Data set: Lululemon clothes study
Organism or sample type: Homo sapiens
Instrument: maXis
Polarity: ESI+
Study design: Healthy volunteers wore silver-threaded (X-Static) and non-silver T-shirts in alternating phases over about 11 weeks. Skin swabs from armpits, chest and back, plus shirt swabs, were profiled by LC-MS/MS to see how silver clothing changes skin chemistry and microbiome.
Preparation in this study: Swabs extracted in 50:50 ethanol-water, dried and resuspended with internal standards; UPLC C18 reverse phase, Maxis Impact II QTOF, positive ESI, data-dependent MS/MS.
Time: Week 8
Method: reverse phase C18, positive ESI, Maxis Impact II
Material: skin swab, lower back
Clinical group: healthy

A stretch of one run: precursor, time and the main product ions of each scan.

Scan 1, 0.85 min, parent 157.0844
m/z (Th) | 157.0832 | 141.0592 | 93.0733 | 111.9627 | 113.0760 | 85.0284 | 111.0795
Rel. Int. | 100 | 15 | 14 | 13 | 10 | 9 | 7

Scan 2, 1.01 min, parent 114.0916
m/z (Th) | 114.0904 | 114.0714 | 114.1438
Rel. Int. | 100 | 20 | 20

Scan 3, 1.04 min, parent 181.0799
m/z (Th) | 111.0775 | 89.9399 | 177.0435 | 93.0735 | 163.0746 | 177.9881 | 163.1077 | 95.0474 | 140.0478 | 159.9686 | 165.1001 | 157.9780
Rel. Int. | 100 | 91 | 86 | 79 | 79 | 72 | 65 | 63 | 63 | 63 | 37 | 35

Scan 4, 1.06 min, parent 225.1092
m/z (Th) | 225.1100 | 93.0696 | 217.0745 | 165.0616 | 189.0916 | 219.0536 | 209.0922 | 209.1469 | 221.0388 | 164.1086 | 207.1357 | 136.0560 | 179.0625 | 208.0999 | 206.1023
Rel. Int. | 100 | 27 | 23 | 23 | 22 | 21 | 19 | 18 | 18 | 17 | 17 | 16 | 15 | 15 | 14

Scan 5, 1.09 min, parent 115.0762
m/z (Th) | 115.0748 | 97.0812
Rel. Int. | 100 | 35

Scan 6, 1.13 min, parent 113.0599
m/z (Th) | 113.0599 | 112.0534 | 112.0766
Rel. Int. | 100 | 52 | 30

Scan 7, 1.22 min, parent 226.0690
m/z (Th) | 226.0683 | 207.1472 | 111.0628 | 146.0641 | 207.1070 | 95.9561 | 169.0797 | 167.0696 | 209.1152 | 166.0866 | 185.0793 | 149.1027 | 209.0921 | 209.1512 | 113.0210 | 187.1059 | 167.0324 | 197.1277
Rel. Int. | 100 | 16 | 15 | 13 | 13 | 13 | 12 | 12 | 12 | 11 | 11 | 11 | 11 | 11 | 10 | 10 | 10 | 10

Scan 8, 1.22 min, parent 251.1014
m/z (Th) | 187.0651 | 205.0373 | 120.0807 | 223.0537 | 151.0397 | 188.1179 | 139.0479 | 167.9654 | 233.0284 | 175.1380
Rel. Int. | 100 | 97 | 63 | 63 | 61 | 61 | 58 | 58 | 42 | 37

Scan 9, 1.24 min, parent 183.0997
m/z (Th) | 183.0985 | 167.0685 | 97.0654 | 141.9727 | 113.9609 | 161.9626 | 153.0730 | 159.9696 | 93.0696 | 137.0967 | 157.0831 | 135.9631 | 90.9322 | 124.0475 | 125.0633 | 131.9733 | 178.9884 | 123.1199
Rel. Int. | 100 | 16 | 16 | 16 | 15 | 14 | 13 | 13 | 12 | 12 | 12 | 11 | 11 | 11 | 11 | 11 | 11 | 10

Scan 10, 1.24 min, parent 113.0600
m/z (Th) | 113.0595 | 95.0531
Rel. Int. | 100 | 56

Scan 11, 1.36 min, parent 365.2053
m/z (Th) | 188.0710 | 205.0978 | 303.1351 | 206.0966 | 168.0403 | 283.0835 | 252.1036 | 207.0984 | 166.0892 | 304.9651 | 118.0641 | 142.0676 | 189.0724 | 348.1036 | 148.0589 | 117.0923 | 183.1008 | 301.1067
Rel. Int. | 100 | 77 | 26 | 24 | 24 | 21 | 21 | 20 | 19 | 19 | 17 | 17 | 17 | 17 | 17 | 16 | 16 | 16

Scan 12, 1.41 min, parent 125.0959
m/z (Th) | 125.0945 | 97.0339 | 107.0841 | 105.0720 | 83.0531
Rel. Int. | 100 | 24 | 24 | 22 | 16

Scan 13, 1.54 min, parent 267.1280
m/z (Th) | 267.1258 | 144.8560 | 143.1092 | 253.0460 | 81.0061 | 133.1012 | 164.8315 | 221.1158 | 156.0739 | 156.9982 | 145.0958 | 183.0988 | 207.0756 | 183.1177 | 265.1461 | 239.0312 | 223.1609 | 225.0749
Rel. Int. | 100 | 26 | 25 | 19 | 17 | 17 | 17 | 17 | 16 | 16 | 16 | 16 | 16 | 15 | 15 | 14 | 13 | 13

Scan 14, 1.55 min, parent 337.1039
m/z (Th) | 337.0995 | 183.1020 | 109.0384 | 176.1199 | 181.0873 | 139.0456 | 277.1176 | 332.0305 | 225.1066 | 320.1634 | 223.0003 | 223.0940 | 97.1008 | 179.0657 | 147.0598 | 321.1405 | 206.0943 | 238.0807
Rel. Int. | 100 | 74 | 29 | 26 | 26 | 23 | 23 | 22 | 21 | 21 | 19 | 19 | 18 | 16 | 15 | 15 | 13 | 13

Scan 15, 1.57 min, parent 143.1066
m/z (Th) | 143.1045 | 125.0930 | 97.0945 | 83.0514 | 107.0842 | 115.1128 | 83.0859 | 125.0031 | 108.0902 | 84.9550 | 125.0232 | 127.0734
Rel. Int. | 100 | 20 | 18 | 14 | 11 | 11 | 11 | 10 | 9 | 8 | 5 | 5

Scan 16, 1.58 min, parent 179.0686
m/z (Th) | 179.0670 | 129.9790 | 141.9703 | 161.0211 | 160.9680 | 143.1116
Rel. Int. | 100 | 64 | 56 | 46 | 40 | 20

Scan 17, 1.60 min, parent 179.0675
m/z (Th) | 179.0677 | 138.0166 | 168.9840 | 149.0590 | 147.0430
Rel. Int. | 100 | 95 | 77 | 55 | 43

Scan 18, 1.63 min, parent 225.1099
m/z (Th) | 225.1090 | 134.0956 | 189.1656 | 141.9395 | 161.1374 | 101.0552 | 196.0890 | 138.9704 | 165.0872 | 95.0842 | 166.1200 | 166.1021 | 183.0961
Rel. Int. | 100 | 33 | 31 | 27 | 27 | 26 | 22 | 20 | 20 | 19 | 16 | 15 | 10

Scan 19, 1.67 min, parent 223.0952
m/z (Th) | 223.0969 | 159.0334 | 105.0353 | 107.0842 | 187.1157 | 213.0645 | 140.0477 | 207.1070 | 155.1025 | 165.0539 | 183.0987 | 134.0932 | 176.1436
Rel. Int. | 100 | 27 | 23 | 22 | 21 | 21 | 20 | 19 | 17 | 16 | 15 | 13 | 13

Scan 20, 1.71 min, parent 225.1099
m/z (Th) | 225.1082 | 185.0444 | 166.1253 | 107.0864 | 159.9743 | 97.0283 | 179.1458 | 183.1017 | 207.0959 | 127.1072 | 209.1932 | 167.0694 | 140.0715 | 177.9590 | 188.1018 | 208.0743 | 149.0688 | 137.0545
Rel. Int. | 100 | 24 | 23 | 22 | 21 | 20 | 20 | 20 | 19 | 18 | 18 | 17 | 17 | 17 | 16 | 15 | 12 | 11

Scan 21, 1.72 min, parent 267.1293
m/z (Th) | 267.1288 | 107.0514 | 249.0264 | 121.0386 | 224.1261 | 156.0865 | 198.1162 | 249.1553 | 207.0959 | 167.1099 | 220.0670 | 189.1329 | 232.1298 | 181.9797 | 234.9906 | 249.0798 | 249.1081 | 227.0994
Rel. Int. | 100 | 22 | 21 | 19 | 17 | 16 | 14 | 14 | 14 | 13 | 13 | 12 | 12 | 11 | 11 | 11 | 9 | 8

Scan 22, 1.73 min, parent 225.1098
m/z (Th) | 225.1073 | 125.0989 | 191.0713 | 159.9968 | 138.0611 | 181.0861 | 167.0711 | 167.1080 | 179.0658 | 185.1201 | 160.9732 | 209.0865 | 152.1260 | 219.0007 | 207.0986 | 127.0914
Rel. Int. | 100 | 23 | 23 | 18 | 15 | 15 | 14 | 14 | 14 | 12 | 12 | 10 | 9 | 9 | 7 | 3

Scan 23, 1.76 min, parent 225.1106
m/z (Th) | 225.1116 | 149.0929 | 209.1564 | 185.0549 | 113.0570 | 187.0270 | 107.0945 | 134.9988 | 185.0793 | 181.0860 | 141.9513 | 177.0673 | 208.1487 | 142.8829
Rel. Int. | 100 | 37 | 37 | 31 | 30 | 28 | 24 | 20 | 20 | 19 | 18 | 16 | 15 | 10

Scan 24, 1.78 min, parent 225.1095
m/z (Th) | 225.1086 | 206.0707 | 161.0943 | 119.0854 | 200.9712 | 93.0676 | 143.1067 | 166.1224 | 183.0959 | 207.1384 | 209.1611 | 115.0562 | 219.0446 | 151.1131 | 159.0936 | 208.0940 | 125.0966
Rel. Int. | 100 | 25 | 24 | 21 | 18 | 18 | 16 | 16 | 16 | 14 | 14 | 14 | 13 | 12 | 12 | 12 | 9

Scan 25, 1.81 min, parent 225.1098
m/z (Th) | 225.1085 | 109.0633 | 85.0542 | 209.0835 | 143.1449 | 179.0709 | 148.9713 | 114.0884 | 121.1247 | 179.1136 | 146.8545 | 207.1385 | 209.1324 | 208.9597 | 206.0822
Rel. Int. | 100 | 36 | 32 | 30 | 26 | 25 | 25 | 24 | 24 | 24 | 22 | 17 | 16 | 14 | 10

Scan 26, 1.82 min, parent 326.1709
m/z (Th) | 326.1747 | 264.1158 | 265.1233 | 271.0676 | 280.1492 | 159.0786 | 166.0831 | 167.0761 | 168.0919 | 141.0582 | 181.0913 | 263.1102 | 114.0884 | 136.0768 | 257.1298 | 299.0574 | 263.0165 | 291.1719
Rel. Int. | 100 | 30 | 30 | 29 | 26 | 25 | 25 | 25 | 25 | 22 | 22 | 22 | 21 | 21 | 21 | 21 | 20 | 20

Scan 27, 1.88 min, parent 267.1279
m/z (Th) | 267.1284 | 243.0693 | 125.0633 | 126.0563 | 188.0908 | 245.0698 | 85.0230 | 173.0649 | 263.0362 | 159.0009 | 208.0971 | 233.1320 | 251.1805 | 232.1387 | 249.1455 | 153.0633 | 207.0642 | 265.1300
Rel. Int. | 100 | 34 | 31 | 28 | 27 | 25 | 24 | 23 | 22 | 21 | 21 | 19 | 19 | 18 | 18 | 16 | 16 | 16

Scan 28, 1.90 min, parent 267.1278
m/z (Th) | 267.1290 | 198.1132 | 207.0956 | 101.0311 | 209.1901 | 221.0536 | 155.0282 | 213.0647 | 197.1054 | 166.0353 | 264.2680 | 263.0812 | 176.0644 | 264.7506 | 169.1185
Rel. Int. | 100 | 15 | 14 | 12 | 12 | 12 | 11 | 11 | 10 | 9 | 8 | 7 | 6 | 6 | 5

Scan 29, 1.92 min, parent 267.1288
m/z (Th) | 267.1301 | 121.0427 | 175.0668 | 194.1389 | 251.0571 | 249.1485 | 171.1028 | 219.0594 | 250.1082 | 236.0507 | 250.0767 | 145.0981 | 205.0800 | 257.0691 | 208.1026 | 249.1140 | 174.1038 | 184.0971
Rel. Int. | 100 | 17 | 16 | 14 | 14 | 13 | 12 | 11 | 11 | 11 | 11 | 10 | 9 | 9 | 9 | 9 | 8 | 7

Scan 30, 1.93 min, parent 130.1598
m/z (Th) | 130.1588 | 114.9729
Rel. Int. | 100 | 14

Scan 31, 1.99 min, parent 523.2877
m/z (Th) | 523.2883 | 226.1549 | 283.1538 | 323.2029 | 200.1055 | 323.0398 | 325.2396 | 210.0117 | 244.1803 | 498.4953 | 261.0469 | 327.0811 | 267.1473 | 240.1407 | 326.1713 | 464.1938 | 129.1033 | 161.0615
Rel. Int. | 100 | 32 | 16 | 15 | 15 | 15 | 14 | 14 | 14 | 13 | 12 | 12 | 11 | 11 | 11 | 11 | 11 | 11

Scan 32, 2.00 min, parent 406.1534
m/z (Th) | 303.0876 | 246.0651 | 276.1437 | 304.0901 | 388.9326 | 225.1136 | 248.0998 | 293.1564 | 312.1502 | 198.0711 | 250.0642 | 275.1353 | 305.0911 | 363.0258 | 389.2075 | 177.0593 | 249.1423 | 294.0880
Rel. Int. | 100 | 15 | 15 | 15 | 15 | 14 | 14 | 14 | 14 | 14 | 14 | 14 | 13 | 13 | 13 | 13 | 13 | 12

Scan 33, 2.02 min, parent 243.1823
m/z (Th) | 102.0914 | 243.1847 | 123.1167 | 103.0905 | 192.0302 | 209.1237 | 225.1524 | 139.0783 | 234.0752 | 144.1018 | 184.1673 | 95.0880 | 155.0677 | 179.1189 | 229.0116 | 103.1134 | 166.0788 | 226.0767
Rel. Int. | 100 | 68 | 54 | 39 | 34 | 32 | 29 | 28 | 28 | 26 | 25 | 24 | 24 | 24 | 24 | 23 | 23 | 22

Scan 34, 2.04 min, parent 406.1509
m/z (Th) | 303.0877 | 104.0709 | 139.0399 | 304.0879 | 311.1734 | 386.1537 | 292.1384 | 165.0525 | 217.0807 | 293.0786 | 241.1020 | 301.1659 | 206.0855 | 220.0927 | 329.1632 | 349.1416 | 209.0320 | 312.1437
Rel. Int. | 100 | 57 | 24 | 20 | 19 | 19 | 19 | 16 | 15 | 15 | 15 | 14 | 14 | 14 | 14 | 14 | 14 | 14

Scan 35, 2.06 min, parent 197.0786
m/z (Th) | 197.0772 | 123.0424 | 83.0152 | 135.0846 | 179.1088 | 84.0837 | 121.0648 | 151.0864 | 181.0835 | 82.9335
Rel. Int. | 100 | 29 | 28 | 27 | 26 | 25 | 17 | 16 | 9 | 5

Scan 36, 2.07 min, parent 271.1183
m/z (Th) | 271.1185 | 183.0262 | 212.0727 | 109.0635 | 173.0598 | 255.0841 | 242.1823 | 169.0022 | 187.0081 | 203.0463 | 205.0575 | 213.1608 | 171.0979 | 139.0199 | 169.0592 | 253.1128 | 221.0687 | 226.1250
Rel. Int. | 100 | 25 | 22 | 20 | 20 | 18 | 18 | 17 | 17 | 17 | 17 | 17 | 15 | 15 | 15 | 15 | 14 | 14

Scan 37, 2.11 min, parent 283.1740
m/z (Th) | 283.1763 | 177.1095 | 133.0876 | 265.1430 | 249.0609 | 198.0461 | 114.0907 | 256.0742 | 90.0608 | 110.0787 | 177.0224 | 208.0972 | 237.2121 | 225.1139 | 89.0610 | 139.1114 | 195.1449 | 253.0841
Rel. Int. | 100 | 33 | 26 | 21 | 19 | 18 | 17 | 16 | 16 | 16 | 16 | 16 | 15 | 15 | 14 | 14 | 14 | 14

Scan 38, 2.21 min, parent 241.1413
m/z (Th) | 241.1378 | 205.1309 | 102.0925 | 180.0633 | 127.0686 | 161.0965 | 225.0803 | 183.0983 | 179.1052 | 157.1401 | 165.0945 | 123.0865 | 181.0320 | 143.1064 | 176.9821 | 217.0006 | 222.1173 | 147.0957
Rel. Int. | 100 | 35 | 31 | 31 | 29 | 29 | 28 | 26 | 25 | 24 | 24 | 23 | 22 | 21 | 21 | 21 | 21 | 20

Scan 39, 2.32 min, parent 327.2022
m/z (Th) | 133.0861 | 325.1639 | 177.1213 | 86.0433 | 204.1285 | 131.0824 | 201.1463 | 257.0702 | 183.1073 | 231.1170 | 112.8538 | 185.1036 | 229.0779 | 239.1542 | 251.1297 | 290.0481 | 296.1303 | 145.0453
Rel. Int. | 100 | 52 | 37 | 31 | 30 | 29 | 29 | 28 | 27 | 25 | 24 | 23 | 23 | 23 | 22 | 22 | 22 | 21

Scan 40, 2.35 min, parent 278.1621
m/z (Th) | 278.1599 | 172.0602 | 261.1544 | 184.0512 | 116.0795 | 209.0691 | 160.0622 | 120.0806 | 211.1098 | 232.9919 | 139.1101 | 168.0867 | 231.0172 | 259.0750 | 87.0474 | 199.0589 | 225.0658 | 234.1606
Rel. Int. | 100 | 22 | 20 | 20 | 18 | 18 | 17 | 17 | 16 | 16 | 15 | 15 | 15 | 15 | 14 | 14 | 14 | 14

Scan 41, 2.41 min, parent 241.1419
m/z (Th) | 241.1393 | 149.0971 | 205.1200 | 155.1050 | 195.1753 | 109.0592 | 232.1354 | 163.0744 | 181.0484 | 163.1050 | 195.1399 | 223.0943 | 167.1070 | 199.1291 | 107.0833 | 225.1358 | 179.1082 | 189.1271
Rel. Int. | 100 | 28 | 27 | 22 | 17 | 16 | 16 | 15 | 15 | 15 | 15 | 14 | 14 | 14 | 13 | 13 | 13 | 13

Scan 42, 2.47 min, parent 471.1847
m/z (Th) | 471.1838 | 441.1665 | 283.1550 | 209.0717 | 429.0577 | 462.1404 | 233.0828 | 151.0395 | 284.1496 | 359.1126 | 130.0855 | 179.0627 | 273.0855 | 219.9916 | 222.1205 | 325.2716 | 194.0499 | 327.1275
Rel. Int. | 100 | 28 | 26 | 23 | 14 | 14 | 14 | 13 | 13 | 13 | 12 | 12 | 12 | 12 | 12 | 12 | 12 | 12

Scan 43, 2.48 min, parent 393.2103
m/z (Th) | 393.2097 | 193.0832 | 211.1026 | 317.1203 | 355.2252 | 195.0709 | 112.1125 | 163.0795 | 167.0710 | 180.0610 | 374.1918 | 166.0917 | 216.1570 | 226.1487 | 377.2047 | 359.1394 | 129.1018 | 179.0629
Rel. Int. | 100 | 16 | 14 | 11 | 11 | 11 | 10 | 10 | 10 | 10 | 10 | 10 | 10 | 10 | 10 | 10 | 9 | 9

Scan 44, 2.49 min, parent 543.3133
m/z (Th) | 283.1518 | 281.1352 | 265.1411 | 284.1582 | 337.4007 | 267.1563 | 281.0432 | 462.8604 | 197.0773 | 337.2178 | 353.1750 | 295.0861 | 521.1613 | 215.2240 | 297.1235 | 202.1219 | 282.1494 | 337.1191
Rel. Int. | 100 | 36 | 22 | 18 | 14 | 12 | 11 | 11 | 11 | 11 | 11 | 10 | 10 | 10 | 10 | 10 | 10 | 10

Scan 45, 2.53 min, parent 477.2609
m/z (Th) | 171.1129 | 143.1167 | 215.1384 | 267.1555 | 295.1615 | 234.1608 | 447.2281 | 453.2538 | 251.1258 | 244.1094 | 134.0472 | 307.1825 | 317.1488 | 398.2568 | 438.2400 | 281.1543 | 188.1289 | 251.1583
Rel. Int. | 100 | 75 | 45 | 37 | 36 | 34 | 33 | 31 | 31 | 29 | 28 | 28 | 27 | 26 | 26 | 25 | 25 | 25

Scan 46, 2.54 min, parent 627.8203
m/z (Th) | 627.8219 | 253.0884 | 383.2046 | 110.0705 | 181.0512 | 369.1894 | 324.1471 | 412.2108 | 283.1498 | 352.1644 | 452.2284 | 377.1236 | 474.7440 | 337.1924 | 139.0925 | 254.1433 | 481.2248 | 133.0473
Rel. Int. | 100 | 66 | 44 | 43 | 40 | 39 | 35 | 33 | 31 | 31 | 31 | 30 | 29 | 27 | 26 | 26 | 26 | 24

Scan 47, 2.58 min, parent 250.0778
m/z (Th) | 250.0788 | 155.0383 | 107.0490 | 125.0968 | 124.9921 | 193.0617 | 115.0414 | 149.0956 | 237.0328 | 217.1492 | 109.0926 | 195.0587 | 188.9960 | 193.0336 | 116.9848 | 145.1079 | 150.0625 | 155.1127
Rel. Int. | 100 | 55 | 47 | 46 | 44 | 37 | 35 | 34 | 34 | 33 | 31 | 31 | 30 | 30 | 27 | 27 | 27 | 27

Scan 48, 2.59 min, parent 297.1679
m/z (Th) | 297.1656 | 153.0905 | 281.0870 | 236.1184 | 181.0835 | 253.1635 | 201.0930 | 157.0518 | 201.1268 | 218.0441 | 295.1439 | 150.1821 | 199.1182 | 131.0507 | 149.0359 | 179.1059 | 203.1100 | 216.0256
Rel. Int. | 100 | 32 | 32 | 31 | 31 | 31 | 30 | 27 | 27 | 27 | 27 | 26 | 26 | 25 | 25 | 25 | 25 | 25

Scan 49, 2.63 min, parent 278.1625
m/z (Th) | 120.0803 | 278.1626 | 249.0648 | 217.0847 | 215.0808 | 267.0898 | 220.0715 | 86.0968 | 91.0537 | 182.0815 | 164.1060 | 185.0548 | 260.1113 | 99.0452 | 269.1266 | 197.0661 | 241.1392 | 251.1297
Rel. Int. | 100 | 72 | 50 | 35 | 34 | 33 | 32 | 32 | 32 | 32 | 31 | 31 | 31 | 29 | 29 | 27 | 27 | 27

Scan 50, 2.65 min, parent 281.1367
m/z (Th) | 281.1377 | 123.0580 | 166.1251 | 86.0950 | 225.1077 | 121.0888 | 209.0749 | 213.0430 | 95.0978 | 249.0606 | 123.0845 | 162.0791 | 180.0129 | 195.0335 | 223.1340 | 231.0606 | 263.0909 | 183.0664
Rel. Int. | 100 | 21 | 19 | 18 | 17 | 16 | 16 | 16 | 15 | 15 | 15 | 15 | 15 | 15 | 15 | 15 | 15 | 14

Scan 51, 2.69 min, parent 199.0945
m/z (Th) | 199.0935 | 142.0483 | 111.1192 | 169.0508 | 155.1246 | 159.1286 | 107.0840 | 139.0734 | 180.0740 | 167.1042 | 95.0471 | 181.1205
Rel. Int. | 100 | 24 | 20 | 19 | 17 | 17 | 16 | 15 | 14 | 14 | 12 | 9

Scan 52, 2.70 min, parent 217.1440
m/z (Th) | 217.1457 | 187.0723 | 173.0818 | 177.0881 | 129.0541 | 125.0496 | 125.0974 | 137.0619 | 141.0910 | 183.1415 | 191.1066 | 111.0521 | 200.1530 | 91.0536 | 199.0894 | 130.0582 | 113.1161 | 135.0772
Rel. Int. | 100 | 56 | 50 | 42 | 40 | 39 | 39 | 39 | 38 | 35 | 35 | 34 | 34 | 32 | 31 | 30 | 29 | 29

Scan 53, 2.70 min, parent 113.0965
m/z (Th) | 96.0888 | 95.0884
Rel. Int. | 100 | 64

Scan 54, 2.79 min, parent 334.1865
m/z (Th) | 334.1848 | 273.1405 | 113.0601 | 121.0669 | 312.0975 | 332.1829 | 278.8375 | 145.0885 | 317.1346 | 163.0771 | 229.1293 | 296.1339 | 299.1643 | 211.0810 | 268.0954 | 278.1828 | 297.1335 | 217.0334
Rel. Int. | 100 | 19 | 18 | 17 | 16 | 16 | 15 | 15 | 15 | 14 | 14 | 14 | 14 | 13 | 13 | 13 | 13 | 13

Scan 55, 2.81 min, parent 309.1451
m/z (Th) | 309.1446 | 231.1503 | 215.1422 | 229.1684 | 139.0505 | 307.1494 | 291.1288 | 149.0491 | 165.1229 | 176.0563 | 95.0841 | 99.0789 | 125.0966 | 133.1034 | 202.1109 | 219.0329 | 102.0907 | 223.0358
Rel. Int. | 100 | 12 | 12 | 11 | 9 | 9 | 9 | 8 | 8 | 8 | 8 | 8 | 8 | 8 | 7 | 7 | 7 | 7

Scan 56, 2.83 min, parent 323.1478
m/z (Th) | 323.1456 | 305.1344 | 321.1319 | 266.0778 | 290.0858 | 200.1311 | 271.1875 | 125.0567 | 201.1268 | 314.1699 | 175.1119 | 204.0634 | 321.1693 | 167.0223 | 295.1515 | 307.1603 | 119.0856 | 277.1344
Rel. Int. | 100 | 19 | 17 | 15 | 15 | 13 | 13 | 13 | 12 | 12 | 12 | 12 | 12 | 10 | 9 | 9 | 9 | 9

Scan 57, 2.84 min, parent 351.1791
m/z (Th) | 351.1806 | 332.1087 | 135.0822 | 349.1574 | 151.0297 | 155.1325 | 185.1310 | 237.1158 | 159.0637 | 86.1043 | 333.1701 | 151.0391 | 172.0970 | 203.0916 | 247.0974 | 331.0734 | 143.1093 | 299.0862
Rel. Int. | 100 | 20 | 19 | 18 | 18 | 17 | 17 | 17 | 17 | 16 | 16 | 15 | 15 | 15 | 15 | 15 | 14 | 14

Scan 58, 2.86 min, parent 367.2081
m/z (Th) | 236.1406 | 367.2059 | 237.1411 | 218.1291 | 239.1456 | 313.2075 | 99.0416 | 349.1661 | 248.0566 | 238.1550 | 190.0984 | 307.0771 | 351.1691 | 351.2197 | 225.0754 | 255.1321 | 237.0254 | 365.1525
Rel. Int. | 100 | 58 | 27 | 20 | 11 | 11 | 10 | 10 | 9 | 9 | 9 | 8 | 8 | 8 | 8 | 8 | 8 | 8

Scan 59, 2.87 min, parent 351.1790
m/z (Th) | 351.1813 | 191.0689 | 181.0481 | 194.1256 | 203.1515 | 308.1004 | 147.0843 | 297.1945 | 209.1157 | 102.0649 | 294.0547 | 249.1524 | 128.0656 | 203.0550 | 165.0608 | 239.0748 | 336.1554 | 237.0775
Rel. Int. | 100 | 30 | 26 | 20 | 19 | 19 | 18 | 18 | 18 | 17 | 16 | 16 | 15 | 15 | 15 | 15 | 14 | 14

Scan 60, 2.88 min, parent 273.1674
m/z (Th) | 273.1679 | 85.0396 | 151.0392 | 178.0783 | 231.0505 | 179.1034 | 237.1628 | 227.1330 | 179.1429 | 240.1624 | 191.0739 | 189.1190 | 196.0988 | 233.0588 | 238.1114 | 111.0712 | 210.1879 | 256.1249
Rel. Int. | 100 | 10 | 6 | 6 | 5 | 5 | 5 | 5 | 5 | 5 | 5 | 4 | 4 | 4 | 4 | 4 | 4 | 4
